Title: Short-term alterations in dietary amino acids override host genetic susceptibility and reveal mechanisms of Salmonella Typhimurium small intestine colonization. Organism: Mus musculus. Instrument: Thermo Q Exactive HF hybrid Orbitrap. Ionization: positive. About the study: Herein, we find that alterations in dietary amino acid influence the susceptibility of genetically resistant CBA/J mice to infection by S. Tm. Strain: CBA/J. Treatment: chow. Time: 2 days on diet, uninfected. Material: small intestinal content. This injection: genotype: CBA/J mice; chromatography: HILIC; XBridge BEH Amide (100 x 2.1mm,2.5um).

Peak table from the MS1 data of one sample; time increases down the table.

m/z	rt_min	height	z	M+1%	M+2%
572.3132	9.34	7.7e5	-	-	-
858.4673	9.34	5.5e5	1	13	-
463.2332	9.34	1.1e6	1	18	-
411.2237	9.34	6.2e5	1	20	-
786.8782	9.35	1.6e6	2	69	-
733.3624	9.35	6.7e5	1	35	-
824.3894	9.35	1.7e6	-	-	-
323.1284	9.35	1.2e6	1	14	6
382.1719	9.35	7.3e5	1	19	-
297.6715	9.35	5.2e5	-	-	-
247.1037	9.36	1.3e6	1	9	-
244.1656	9.36	3.2e6	-	-	-
412.6983	9.36	1.2e6	2	35	-
310.1145	9.36	5.7e5	1	13	-
329.1931	9.37	2.6e6	-	-	-
343.2088	9.37	8.9e5	-	-	-
303.1662	9.37	6.4e5	1	12	-
413.2140	9.37	4.7e5	-	-	-
360.1498	9.38	1.1e6	1	16	-
669.3312	9.38	8.7e5	1	26	-
273.1192	9.38	7.7e5	-	-	-
301.1506	9.38	2.6e6	1	13	-
642.3030	9.38	5.9e5	2	58	-
825.3926	9.38	5.7e5	1	28	-
310.1508	9.38	5.0e5	1	18	-
686.3101	9.38	4.8e5	1	33	-
500.2463	9.38	1.1e6	1	25	-
623.3146	9.39	3.1e6	1	31	-
827.9900	9.39	3.1e6	2	87	-
417.1866	9.39	2.1e6	1	18	-
315.2026	9.39	5.8e5	-	-	-
221.0769	9.39	4.7e5	-	-	-
244.1656	9.40	3.7e6	-	-	-
631.8134	9.40	3.8e6	-	-	-
565.7665	9.41	2.1e6	2	48	-
129.1022	9.41	1.5e6	-	-	-
297.1444	9.41	4.8e5	-	-	-
174.1350	9.42	1.5e6	-	-	-
234.1813	9.42	1.3e6	1	13	-
651.2816	9.43	1.6e6	1	28	10
317.1931	9.43	9.9e5	-	-	-
734.8855	9.43	4.8e5	-	-	-
129.1022	9.44	2.4e6	1	9	-
249.0717	9.44	1.1e6	1	9	-
174.1351	9.45	2.7e6	-	-	-
392.1298	9.46	1.3e6	1	16	-
398.1783	9.46	4.6e5	-	-	-
350.1193	9.47	1.5e6	1	15	-
349.1353	9.47	9.9e5	1	16	-
363.1509	9.48	5.5e5	1	20	-
244.1657	9.49	3.6e6	1	13	-
771.3994	9.49	3.2e6	1	35	9
375.2238	9.49	8.6e5	1	23	-
378.1143	9.49	6.4e5	-	-	-
530.3298	9.49	5.8e5	1	30	-
319.1248	9.49	5.0e5	-	-	-
646.2978	9.49	1.0e6	1	31	-
386.2033	9.49	9.1e5	2	28	-
289.1506	9.50	7.6e5	-	-	-
821.8938	9.51	5.9e5	2	91	-
389.2142	9.52	7.7e5	1	19	-
262.1035	9.52	3.5e6	1	10	-
301.1870	9.52	1.4e6	1	17	-
133.0972	9.52	1.2e6	1	7	-
521.2720	9.53	3.0e6	1	24	4
285.1193	9.53	2.2e6	1	14	-
614.3044	9.53	9.1e5	1	25	-
465.2094	9.53	1.1e6	-	-	-
221.0770	9.54	3.8e6	-	-	-
116.0706	9.54	1.1e6	-	-	-
163.0601	9.54	9.4e5	-	-	-
299.1350	9.54	1.5e6	1	15	-
496.2514	9.54	9.8e5	1	21	-
614.8059	9.54	5.2e5	2	44	-
345.2132	9.55	1.0e6	-	-	-
127.0389	9.55	8.9e5	-	-	-
374.2147	9.55	5.1e5	-	-	-
304.1866	9.55	4.7e5	-	-	-
592.8046	9.56	1.5e6	-	-	-
298.1510	9.56	8.4e5	-	-	-
615.8150	9.56	6.3e5	-	-	-
366.1771	9.56	5.1e5	1	24	-
440.2139	9.56	8.6e5	-	-	-
806.3709	9.56	7.1e5	1	43	-
607.3017	9.56	5.0e5	-	-	-
156.0769	9.56	3.2e6	-	-	-
401.2143	9.56	7.4e5	-	-	-
391.1458	9.57	2.1e6	1	16	-
593.3059	9.57	8.1e5	-	-	-
532.3090	9.57	5.8e5	1	29	-
203.1027	9.57	3.1e6	1	12	-
362.1668	9.57	1.2e6	-	-	-
387.1985	9.57	5.9e5	1	14	-
317.1933	9.57	5.4e5	-	-	-
361.2080	9.58	3.8e6	-	-	-
97.0286	9.58	3.3e6	-	-	-
725.2457	9.58	1.3e6	1	31	-
462.2556	9.58	6.9e5	-	-	-
361.1532	9.58	6.7e5	-	-	-
204.0868	9.59	6.6e5	-	-	-
